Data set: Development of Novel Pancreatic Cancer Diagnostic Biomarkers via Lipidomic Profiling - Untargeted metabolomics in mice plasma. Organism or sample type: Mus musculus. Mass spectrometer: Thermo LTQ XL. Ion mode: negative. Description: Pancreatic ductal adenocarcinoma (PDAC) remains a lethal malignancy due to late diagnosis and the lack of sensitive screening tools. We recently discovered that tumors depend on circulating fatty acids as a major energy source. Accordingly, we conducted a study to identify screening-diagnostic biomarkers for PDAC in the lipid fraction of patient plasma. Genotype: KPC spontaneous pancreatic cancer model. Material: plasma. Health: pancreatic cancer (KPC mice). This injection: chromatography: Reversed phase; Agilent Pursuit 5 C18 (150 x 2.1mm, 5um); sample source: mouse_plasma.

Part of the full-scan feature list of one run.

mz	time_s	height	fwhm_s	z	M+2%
355.3	322	3.0e5	5	-	-
369.3	322	2.9e5	12	-	-
383.3	322	2.7e5	9	-	-
411.4	322	2.1e5	7	-	-
397.4	323	2.5e5	9	-	-
321.3	326	2.0e5	6	-	-
473.3	326	2.5e5	4	-	-
338.3	327	2.9e5	3	-	-
901.5	328	5.2e5	4	1	-
115.3	328	3.0e5	16	-	-
877.5	328	2.7e5	4	-	-
503.3	330	1.8e6	4	1	-
368.3	330	1.2e6	4	-	-
459.3	330	4.9e5	4	-	-
145.9	330	2.0e5	6	-	-
337.3	330	7.6e5	5	-	-
457.3	330	2.9e5	3	-	-
419.3	331	1.4e7	5	1	5
439.3	331	1.3e6	4	1	-
455.3	331	9.3e5	4	1	-
441.3	331	4.7e5	4	-	-
324.3	331	2.8e5	5	-	-
403.3	331	1.8e6	5	1	-
352.3	332	4.6e5	6	-	-
487.3	333	3.5e5	7	1	-
521.3	334	1.2e5	2	-	-
386.3	335	2.4e5	4	-	-
449.3	336	5.9e5	4	1	-
338.3	336	1.7e5	2	-	-
383.4	338	1.5e5	12	-	-
397.4	338	1.2e5	22	-	-
411.4	338	1.2e5	20	-	-
445.3	339	2.1e6	4	1	4
369.3	339	1.5e5	11	-	-
481.3	339	1.3e5	4	-	-
115.3	339	1.2e5	9	-	-
909.6	339	8.0e4	4	-	-
402.3	341	8.7e4	3	-	-
433.3	342	3.6e5	5	1	-
469.3	342	9.3e4	3	-	-
885.6	344	2.5e5	6	1	-
465.3	344	1.1e5	21	-	-
77.2	344	1.0e5	19	-	-
517.3	344	1.0e5	3	-	-
93.4	344	9.4e4	18	-	-
425.4	344	8.9e4	24	-	-
115.3	344	1.5e5	11	-	-
115.3	344	9.2e4	6	-	-
352.3	346	1.7e6	5	1	-
487.3	346	1.0e6	5	1	-
338.3	348	1.9e6	5	1	-
473.3	349	1.2e6	5	1	-
531.4	350	2.6e5	5	1	-
396.3	350	2.0e5	5	-	-
324.3	350	9.6e4	3	-	-
439.4	352	6.7e4	11	-	-
285.2	352	5.7e4	12	-	-
250.1	352	5.3e4	3	-	-
327.3	352	4.6e4	4	-	-
369.3	353	5.6e4	5	-	-
257.2	353	5.2e4	10	-	-
229.2	353	5.2e4	9	-	-
299.3	354	5.5e4	11	-	-
355.3	354	4.5e4	2	-	-
271.2	354	5.4e4	4	-	-
77.2	355	5.7e4	7	-	-
398.3	357	1.6e5	5	-	-
533.3	357	8.9e4	4	-	-
729.6	358	1.9e5	6	1	-
719.6	358	1.8e5	6	1	-
778.6	358	9.5e4	5	-	-
243.2	358	4.9e4	8	-	-
139.0	358	5.0e4	15	-	-
699.6	359	1.2e5	4	-	-
169.0	359	1.1e5	76	-	-
115.3	359	9.2e4	10	-	-
709.6	359	6.2e4	3	-	-
113.0	360	2.0e5	30	-	-
271.2	360	5.4e4	6	-	-
366.3	363	4.4e5	6	1	-
501.3	363	3.3e5	6	1	-
77.2	363	6.1e4	5	-	-
370.3	363	7.9e4	4	-	-
249.0	363	5.8e4	14	-	-
415.3	364	7.0e4	3	-	-
653.6	365	2.3e5	6	1	-
643.6	365	2.0e5	6	1	26
285.2	365	5.0e4	4	-	-
447.3	369	7.4e4	3	-	-
380.4	369	1.2e6	5	1	-
515.4	369	7.5e5	6	1	-
398.3	369	4.8e5	4	1	-
533.3	369	2.1e5	4	1	-
115.3	369	8.6e4	11	-	-
467.3	369	6.2e4	10	-	-
745.5	370	1.1e5	6	1	-
549.3	370	1.8e5	6	1	-
414.3	371	2.9e5	6	1	-
370.3	371	1.0e5	5	-	-
285.2	373	3.9e4	12	-	-
366.3	377	3.9e5	5	1	-
501.3	377	3.4e5	5	1	-
425.4	378	3.0e4	6	-	-
257.2	378	4.0e4	11	-	-
115.3	379	5.7e4	20	-	-
760.6	379	5.1e4	3	-	-
411.4	380	4.4e4	8	-	-
229.2	380	3.9e4	13	-	-
173.1	382	5.1e4	10	-	-
201.1	382	3.1e4	4	-	-
824.5	382	3.6e4	2	-	-
77.2	383	3.0e4	3	-	-
380.4	387	2.2e6	6	1	3
515.4	387	1.3e6	6	1	5
336.4	387	6.3e4	4	-	-
800.5	387	6.5e4	8	-	-
115.3	387	5.9e4	19	-	-
77.2	387	4.0e4	28	-	-
744.6	388	2.9e5	5	1	-
698.6	388	4.2e4	3	-	-
201.0	392	2.3e4	7	-	-
850.6	393	2.7e4	4	-	-
173.0	394	2.3e5	38	-	-
257.2	395	2.3e4	7	-	-
173.1	395	3.4e4	12	-	-
243.2	395	2.9e4	11	-	-
271.2	395	2.6e4	5	-	-
285.2	395	2.5e4	13	-	-
77.2	396	3.0e4	22	-	-
115.3	396	3.5e4	22	-	-
138.0	396	3.1e4	14	-	-
826.6	398	5.9e4	6	1	-
250.1	399	7.6e4	58	-	-
207.0	399	2.4e4	3	-	-
160.9	400	3.2e4	18	-	-
193.0	400	2.8e4	17	-	-
423.3	400	2.6e4	3	-	-
449.3	403	2.3e4	3	-	-
313.3	403	1.9e4	7	-	-
411.4	403	1.9e4	4	-	-
271.2	403	1.9e4	4	-	-
659.5	403	2.3e4	3	-	-
747.6	405	1.2e5	7	1	-
850.6	409	4.7e4	9	1	-
103.0	411	1.6e5	19	-	-
513.3	411	4.5e4	6	-	-
153.0	411	2.7e4	13	-	-
539.3	411	2.4e4	4	-	-
187.0	412	8.7e4	36	-	-
175.0	412	7.4e4	31	-	-
207.0	412	2.6e4	16	-	-
138.0	412	2.2e4	21	-	-
425.4	412	1.6e4	4	-	-
762.5	412	1.2e5	6	1	-
327.2	412	2.2e4	5	-	-
356.3	416	3.3e4	4	-	-
582.5	416	1.8e5	6	1	-
826.6	416	5.6e4	8	1	-
536.5	416	2.2e4	3	-	-
138.0	421	1.5e4	11	-	-
738.5	421	5.8e4	5	1	-
77.2	421	2.0e4	9	-	-
303.2	421	1.5e4	8	-	-
111.0	422	4.1e4	22	-	-
802.6	425	7.3e4	11	1	-
764.5	426	3.4e4	7	1	-
714.5	430	4.5e4	6	1	-
115.3	432	1.9e4	12	-	-
828.6	434	5.0e4	7	1	-
187.0	435	1.1e5	6	-	-
175.0	435	1.1e5	6	-	-
207.0	435	3.9e4	4	-	-
160.9	437	6.4e4	3	-	-
111.0	437	4.1e4	6	-	-
521.3	440	3.6e5	6	1	-
115.3	441	2.6e5	6	-	-
113.0	441	1.7e5	6	-	-
411.4	441	1.2e5	4	-	-
496.3	441	2.2e5	8	-	-
772.5	441	1.8e5	5	-	-
243.2	441	1.3e5	5	-	-
469.3	443	1.1e6	6	1	-
495.3	443	6.6e5	8	-	-
299.3	443	1.6e5	9	-	-
341.3	443	1.3e5	11	-	-
722.5	443	2.4e6	5	1	11
115.3	443	3.1e5	3	-	-
303.2	443	2.8e5	5	-	-
103.0	443	2.7e5	6	-	-
764.5	443	2.6e5	5	-	-
145.9	443	2.6e5	7	-	-
77.2	443	2.1e5	8	-	-
115.3	443	2.1e5	3	-	-
285.2	443	2.0e5	8	-	-
77.2	443	1.9e5	7	-	-
93.4	443	1.9e5	8	-	-
313.3	443	1.9e5	8	-	-
327.3	443	1.5e5	7	-	-
106.0	443	1.5e5	7	-	-
439.4	443	1.5e5	9	-	-
453.4	444	1.5e5	4	-	-
748.5	445	3.7e5	5	1	-
173.0	449	3.6e5	17	-	-
160.9	449	6.7e4	5	-	-
313.3	449	5.9e4	4	-	-
193.0	449	5.9e4	6	-	-
271.2	449	5.7e4	3	-	-
201.0	451	2.3e4	4	-	-
173.1	453	3.5e4	11	-	-
812.6	454	2.6e4	4	-	-
113.0	455	4.5e4	10	-	-
229.2	455	2.3e4	6	-	-
816.6	455	3.2e4	4	-	-
239.1	458	2.7e4	60	-	-
138.0	459	2.6e4	40	-	-
778.6	459	3.4e4	6	-	-
878.6	461	1.7e4	4	-	-
138.0	462	1.9e4	20	-	-
804.6	466	8.0e4	9	-	-
790.5	466	1.4e4	4	-	-
805.6	468	3.0e4	9	-	-
103.0	473	1.7e5	34	-	-
854.6	477	4.7e4	10	1	-
766.5	478	5.9e4	6	1	-
572.4	478	2.3e4	6	-	-
175.0	478	8.2e4	34	-	-
153.0	478	1.8e4	32	-	-
160.9	478	1.5e4	12	-	-
207.0	479	3.4e4	24	-	-
495.3	479	2.6e4	14	-	-
145.0	479	1.4e4	11	-	-
742.5	488	3.0e4	9	1	-
207.0	491	3.8e4	7	-	-
187.0	492	1.1e5	8	-	-
175.0	492	9.1e4	8	-	-
160.9	492	3.3e4	8	-	-
774.5	492	2.5e4	6	-	-
830.6	493	7.1e4	22	1	-
193.0	494	3.2e4	7	-	-
313.3	498	2.6e4	4	-	-
113.0	499	1.1e5	8	-	-
115.3	499	3.4e4	11	-	-
285.2	499	3.1e4	37	-	-
157.0	500	2.5e4	6	-	-
77.2	500	2.3e4	17	-	-
139.0	500	2.0e4	7	-	-
229.1	500	3.0e4	10	-	-
187.1	500	2.8e4	8	-	-
160.9	505	3.6e4	14	-	-
750.5	506	6.1e4	8	1	-
857.6	506	2.7e4	8	-	-
103.0	508	4.2e4	11	-	-
193.0	509	3.4e4	13	-	-
856.6	510	4.7e4	16	-	-
543.5	511	4.8e4	8	-	-
229.1	512	3.1e4	19	-	-
609.6	514	4.8e4	8	-	-
852.7	516	5.1e4	8	1	-
115.3	516	4.8e4	7	-	-
271.2	516	2.8e4	38	-	-
115.3	518	5.2e4	22	-	-
77.2	518	3.8e4	15	-	-
93.4	518	3.4e4	18	-	-
243.2	518	3.2e4	41	-	-
115.3	518	3.1e4	12	-	-
257.2	518	3.0e4	40	-	-
299.3	518	2.9e4	37	-	-
249.0	518	4.0e4	16	-	-
229.1	520	3.6e4	37	-	-
181.0	525	3.3e4	15	-	-
139.0	526	3.0e4	23	-	-
844.6	526	2.3e4	4	-	-
155.0	527	2.8e4	18	-	-
199.0	527	2.4e4	20	-	-
113.0	527	2.3e5	20	-	-
157.0	527	5.7e4	20	-	-
239.1	527	2.8e4	32	-	-
131.1	527	2.5e4	17	-	-
159.0	530	2.4e4	20	-	-
241.1	530	2.4e4	8	-	-
145.1	530	2.3e4	16	-	-
173.0	534	2.8e5	71	-	-
806.6	534	3.1e4	6	-	-
77.2	536	2.5e4	11	-	-
832.6	538	8.2e4	13	-	-
175.0	539	4.7e4	18	-	-
527.4	539	3.7e4	7	-	-
193.0	539	2.9e4	18	-	-
153.0	539	2.0e4	8	-	-
833.6	540	4.2e4	14	-	-
103.0	542	3.9e4	13	-	-
160.9	542	3.1e4	19	-	-
855.7	548	4.6e4	14	-	-
199.0	548	2.0e4	5	-	-
138.0	550	2.8e4	60	-	-
145.1	550	1.8e4	6	-	-
115.3	551	3.5e4	6	-	-
77.2	552	2.7e4	18	-	-
856.7	552	2.6e4	8	-	-
93.4	552	2.6e4	30	-	-
299.3	555	3.2e4	22	-	-
257.2	556	3.6e4	31	-	-
285.2	556	3.1e4	27	-	-
215.1	558	3.0e4	7	-	-
187.1	558	3.5e4	13	-	-
229.2	559	3.6e4	14	-	-
229.2	562	3.2e4	7	-	-
690.6	567	1.1e5	10	1	-
271.2	567	3.3e4	25	-	-
229.2	571	4.0e4	14	-	-
327.3	571	2.4e4	5	-	-
243.2	572	3.4e4	30	-	-
201.1	572	3.2e4	81	-	-
77.2	573	3.2e4	7	-	-
93.4	573	3.0e4	4	-	-
115.3	573	4.7e4	4	-	-
527.4	577	9.4e4	9	1	-
684.6	577	9.9e4	11	1	-
828.7	577	7.3e4	11	1	-
115.3	578	5.3e4	30	-	-
854.7	581	1.8e5	11	1	-
115.3	581	6.8e4	15	-	-
710.6	581	6.0e4	10	-	-
250.1	585	8.5e4	200	-	-
139.0	585	7.7e4	44	-	-
173.1	585	5.6e4	71	-	-
229.2	585	4.5e4	32	-	-
243.2	585	4.2e4	32	-	-
187.0	585	3.9e4	18	-	-
169.0	585	1.0e5	166	-	-
145.9	585	6.1e4	26	-	-
77.2	585	5.1e4	12	-	-
93.4	585	4.9e4	7	-	-
271.2	585	3.9e4	31	-	-
299.3	585	3.6e4	28	-	-
201.1	585	3.6e4	32	-	-
257.2	586	4.1e4	32	-	-
285.2	586	4.1e4	30	-	-
572.5	592	6.0e4	9	-	-
571.5	595	1.5e5	9	-	-
103.0	602	5.2e4	33	-	-
113.0	606	6.3e5	43	-	-
249.0	606	2.1e5	41	-	-
181.0	606	1.3e5	42	-	-
316.9	606	1.1e5	41	-	-
238.9	606	3.8e4	19	-	-
384.9	606	3.3e4	16	-	-
157.0	607	8.0e4	32	-	-
155.0	607	6.2e4	34	-	-
306.9	607	2.6e4	7	-	-
115.3	609	3.7e4	24	-	-
187.1	609	3.2e4	8	-	-
127.0	611	2.9e4	22	-	-
111.0	616	6.2e4	29	-	-
160.9	616	1.8e4	3	-	-
857.7	619	1.1e5	15	1	17
115.3	619	3.9e4	11	-	-
175.0	622	2.3e4	10	-	-
842.7	624	3.7e4	8	-	-
187.0	625	4.2e4	41	-	-
77.2	626	3.0e4	13	-	-
93.4	626	2.8e4	14	-	-
698.6	628	8.5e4	10	1	-
257.2	628	3.0e4	10	-	-
229.1	629	3.0e4	8	-	-
187.1	631	3.4e4	6	-	-
271.2	631	2.9e4	7	-	-
173.1	638	5.1e4	161	-	-
666.6	640	1.0e5	11	1	-
115.3	640	4.8e4	34	-	-
145.9	640	4.0e4	18	-	-
692.6	643	4.2e5	12	-	-
694.6	643	4.4e4	10	-	-
683.6	644	4.4e4	10	-	-
229.2	644	3.4e4	33	-	-
693.6	646	2.1e5	12	-	-
682.6	646	9.6e4	12	-	-
145.9	646	4.0e4	12	-	-
285.2	664	3.6e4	50	-	-
306.9	664	3.4e4	30	-	-
313.3	667	2.5e4	15	-	-
175.0	668	2.5e4	26	-	-
271.2	669	2.8e4	48	-	-
299.3	669	3.2e4	30	-	-
201.1	669	2.5e4	31	-	-
856.7	681	4.3e4	10	-	-
306.9	681	2.7e4	4	-	-
712.6	682	7.7e4	12	1	-
257.2	688	3.5e4	56	-	-
313.3	690	2.4e4	7	-	-
243.2	690	3.3e4	67	-	-
299.3	692	3.0e4	17	-	-
680.6	700	1.3e5	12	1	-
670.6	700	3.8e4	6	-	-
115.3	700	3.5e4	64	-	-
599.5	705	2.1e5	12	1	-
271.2	715	2.6e4	24	-	-
138.0	715	2.6e4	6	-	-
187.0	718	2.7e4	26	-	-
306.9	722	4.3e4	54	-	-
